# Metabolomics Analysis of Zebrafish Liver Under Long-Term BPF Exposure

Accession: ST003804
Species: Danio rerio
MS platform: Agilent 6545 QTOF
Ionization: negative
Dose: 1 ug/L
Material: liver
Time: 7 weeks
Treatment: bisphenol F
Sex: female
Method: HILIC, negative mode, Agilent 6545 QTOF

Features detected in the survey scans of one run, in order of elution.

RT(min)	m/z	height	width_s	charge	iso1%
0.22	957.0	2.6e2	7	-	-
0.23	103.0	3.6e2	10	-	-
0.51	281.0	2.8e2	11	-	-
0.61	240.9	3.6e2	5	-	-
0.63	261.9	3.8e2	9	-	-
0.66	93.0	3.2e2	11	-	-
0.66	238.1	3.0e2	8	-	-
0.68	210.9	3.8e2	14	-	-
0.70	411.1	2.7e2	6	-	-
0.71	499.2	3.5e2	11	-	-
0.71	174.0	3.3e2	14	-	-
0.73	136.0	4.2e2	24	-	-
0.73	485.1	4.1e2	14	-	-
0.75	343.1	4.3e2	13	-	-
0.75	414.9	2.7e2	8	-	-
0.80	396.9	2.4e2	7	-	-
0.81	143.1	4.3e2	10	-	-
0.81	150.0	3.1e2	11	-	-
0.93	436.1	4.6e2	12	-	-
0.93	337.2	3.6e2	4	-	-
0.95	390.2	3.0e2	8	-	-
0.96	380.2	2.8e2	4	-	-
0.98	820.5	4.0e2	4	-	-
0.98	559.3	3.4e2	6	-	-
0.98	321.2	3.4e2	4	-	-
0.98	377.2	3.1e2	5	-	-
1.00	871.5	3.7e2	4	-	-
1.00	655.4	3.2e2	5	-	-
1.01	372.2	4.1e2	5	-	-
1.03	320.2	4.5e2	7	-	-
1.03	221.2	4.2e2	6	-	-
1.03	276.1	3.6e2	4	-	-
1.03	440.2	3.5e2	6	-	-
1.03	420.2	3.1e2	4	-	-
1.03	557.3	2.5e2	4	-	-
1.05	484.2	3.2e2	6	-	-
1.05	476.3	2.8e2	4	-	-
1.06	830.6	4.1e2	5	-	-
1.06	916.6	4.0e2	5	-	-
1.06	239.1	3.8e2	6	-	-
1.06	318.1	3.1e2	7	-	-
1.06	778.5	2.7e2	4	-	-
1.09	183.0	4.6e2	10	-	-
1.11	496.3	3.5e2	4	-	-
1.26	339.2	3.6e2	18	-	-
1.29	115.0	3.6e2	4	-	-
1.34	214.9	3.6e2	16	-	-
1.34	348.9	3.2e2	10	-	-
1.36	169.1	4.0e2	8	-	-
1.36	346.9	2.9e2	6	-	-
1.38	83.0	3.2e2	5	-	-
1.51	107.9	3.1e2	14	-	-
1.53	194.9	3.0e2	15	-	-
1.61	256.2	4.5e2	20	-	-
1.61	284.3	3.2e2	14	-	-
1.61	92.0	2.8e2	7	-	-
1.64	194.9	4.1e2	9	-	-
1.64	827.2	3.8e2	20	-	-
1.64	83.0	3.2e2	16	-	-
1.66	258.9	4.6e2	4	-	-
1.66	339.2	4.2e2	4	-	-
1.68	821.6	3.7e2	8	-	-
1.68	75.0	2.6e2	9	-	-
1.69	892.6	4.4e2	10	-	-
1.71	297.1	4.3e2	21	-	-
1.72	101.0	3.6e2	16	-	-
1.72	790.5	3.0e2	9	-	-
1.72	762.5	2.9e2	5	-	-
1.77	381.2	3.6e2	13	-	-
1.77	744.4	3.6e2	10	-	-
1.79	167.1	3.6e2	12	-	-
1.79	763.6	3.2e2	6	-	-
1.84	241.1	4.3e2	5	-	-
1.84	150.0	4.0e2	29	-	-
1.86	308.1	4.6e2	4	-	-
1.87	89.0	3.8e2	45	-	-
1.87	519.3	3.7e2	6	-	-
1.87	129.1	2.6e2	10	-	-
1.89	467.3	4.2e2	6	-	-
1.89	227.1	3.4e2	6	-	-
1.92	281.1	3.2e2	5	-	-
1.94	256.2	4.3e2	32	-	-
1.94	89.0	4.0e2	12	-	-
1.96	712.3	4.5e2	7	-	-
1.96	212.0	3.7e2	4	-	-
1.96	284.3	3.6e2	32	-	-
1.96	705.3	3.2e2	17	-	-
1.97	81.0	4.5e2	42	-	-
1.99	101.1	3.7e2	8	-	-
2.06	473.3	3.4e2	13	-	-
2.07	407.3	4.7e2	12	-	-
2.09	105.0	3.6e2	9	-	-
2.12	236.1	3.7e2	8	-	-
2.14	85.0	4.5e2	18	-	-
2.16	229.1	4.1e2	8	-	-
2.17	464.1	4.2e2	9	-	-
2.24	339.2	2.7e2	11	-	-
2.26	150.0	2.6e2	8	-	-
2.27	323.1	3.8e2	6	-	-
2.27	106.0	3.3e2	20	-	-
